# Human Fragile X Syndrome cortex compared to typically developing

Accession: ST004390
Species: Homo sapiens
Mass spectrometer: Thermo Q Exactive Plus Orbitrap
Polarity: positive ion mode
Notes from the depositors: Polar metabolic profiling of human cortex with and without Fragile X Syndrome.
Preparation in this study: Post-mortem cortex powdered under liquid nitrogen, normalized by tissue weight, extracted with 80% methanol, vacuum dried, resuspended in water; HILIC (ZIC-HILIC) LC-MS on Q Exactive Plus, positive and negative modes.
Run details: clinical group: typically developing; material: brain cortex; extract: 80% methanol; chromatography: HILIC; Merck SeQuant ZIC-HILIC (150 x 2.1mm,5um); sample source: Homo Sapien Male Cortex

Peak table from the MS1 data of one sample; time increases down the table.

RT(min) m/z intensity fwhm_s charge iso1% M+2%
6.67 215.223 8.1e4 39 - - -
6.67 158.165 8.0e4 46 - - -
6.70 638.549 3.3e5 35 1 27 -
6.70 116.084 3.2e5 4 - - -
6.70 323.058 1.8e5 20 - - -
6.70 337.160 1.2e5 17 - - -
6.70 581.758 8.9e4 30 - - -
6.70 188.054 8.7e4 7 - - -
6.70 257.063 7.5e4 19 - - -
6.72 155.010 2.8e5 14 - - -
6.72 245.149 8.6e4 29 - - -
6.75 144.982 3.9e5 4 - - -
6.75 242.158 1.7e5 26 - - -
6.75 190.127 1.6e5 22 - - -
6.75 159.100 1.4e5 11 - - -
6.75 291.046 8.4e4 13 - - -
6.75 373.321 7.9e4 65 - - -
6.75 72.045 6.1e4 9 - - -
6.77 589.171 2.4e5 13 1 31 -
6.77 324.052 1.2e5 22 - - -
6.77 269.211 1.0e5 60 - - -
6.77 371.240 7.0e4 22 - - -
6.79 90.092 5.1e5 20 - - -
6.79 211.105 3.4e5 20 - - -
6.79 126.092 1.7e5 27 - - -
6.79 856.530 9.8e4 13 - - -
6.79 135.030 8.8e4 16 - - -
6.79 91.030 7.9e4 72 - - -
6.79 111.044 7.9e4 9 - - -
6.82 116.079 6.2e5 14 - - -
6.82 116.061 4.0e5 14 - - -
6.82 160.034 3.8e5 13 - - -
6.82 176.128 3.4e5 24 - - -
6.82 172.133 2.9e5 26 - - -
6.82 327.158 2.7e5 20 - - -
6.82 368.166 1.9e5 13 1 41 -
6.82 146.092 1.1e5 19 - - -
6.82 285.156 9.0e4 13 - - -
6.84 247.129 4.7e5 36 1 17 -
6.84 138.052 3.4e5 22 - - -
6.84 71.063 1.8e5 20 - - -
6.84 89.060 1.1e5 63 - - -
6.84 172.170 9.7e4 66 - - -
6.84 212.107 9.2e4 20 - - -
6.84 517.168 9.1e4 17 - - -
6.84 232.169 8.3e4 17 - - -
6.87 233.149 2.7e5 19 - - -
6.87 215.139 1.7e5 42 - - -
6.87 79.042 1.1e5 17 - - -
6.89 290.160 2.9e5 30 - - -
6.89 112.112 2.6e5 66 - - -
6.89 70.063 1.6e5 6 - - -
6.89 160.097 1.4e5 33 - - -
6.91 319.113 2.2e5 19 - - -
6.91 98.060 2.1e5 26 - - -
6.91 434.177 1.4e5 14 - - -
6.91 293.135 1.3e5 29 - - -
6.91 220.093 1.1e5 11 - - -
6.94 116.080 3.6e5 19 - - -
6.94 207.106 1.3e5 20 - - -
6.94 157.097 1.2e5 20 - - -
6.94 74.098 1.1e5 14 - - -
6.94 341.181 9.8e4 30 - - -
6.96 116.111 3.3e5 22 - - -
6.96 251.054 1.2e5 32 - - -
6.96 219.134 1.1e5 23 - - -
6.99 116.031 2.8e5 16 - - -
7.01 185.111 7.3e5 6 - - -
7.01 226.045 6.5e5 26 1 15 -
7.01 118.123 6.1e5 22 - - -
7.01 103.055 1.9e5 20 - - -
7.01 120.102 1.2e5 45 - - -
7.01 208.097 1.1e5 14 - - -
7.03 240.095 2.6e5 17 - - -
7.03 253.129 1.9e5 23 - - -
7.03 245.082 1.4e5 24 - - -
7.03 365.173 1.2e5 17 - - -
7.03 252.048 1.1e5 34 - - -
7.03 128.107 8.5e4 7 - - -
7.03 256.069 8.5e4 14 - - -
7.03 213.160 6.2e4 19 - - -
7.06 118.065 7.6e5 19 - - -
7.06 121.065 4.4e5 20 - - -
7.06 204.063 3.5e5 16 - - -
7.06 159.149 2.2e5 59 - - -
7.06 246.040 1.9e5 17 - - -
7.06 190.144 1.3e5 16 - - -
7.06 301.150 1.1e5 13 - - -
7.06 357.008 7.4e4 10 - - -
7.08 184.181 4.0e5 118 - - -
7.08 161.092 3.1e5 16 - - -
7.08 218.113 2.5e5 23 - - -
7.08 230.113 2.4e5 23 - - -
7.08 137.060 2.1e5 16 - - -
7.08 109.065 1.6e5 22 - - -
7.08 393.094 1.2e5 17 - - -
7.08 143.081 8.9e4 9 - - -
7.08 229.148 8.5e4 9 - - -
7.10 212.212 2.4e5 48 - - -
7.10 252.095 1.9e5 17 - - -
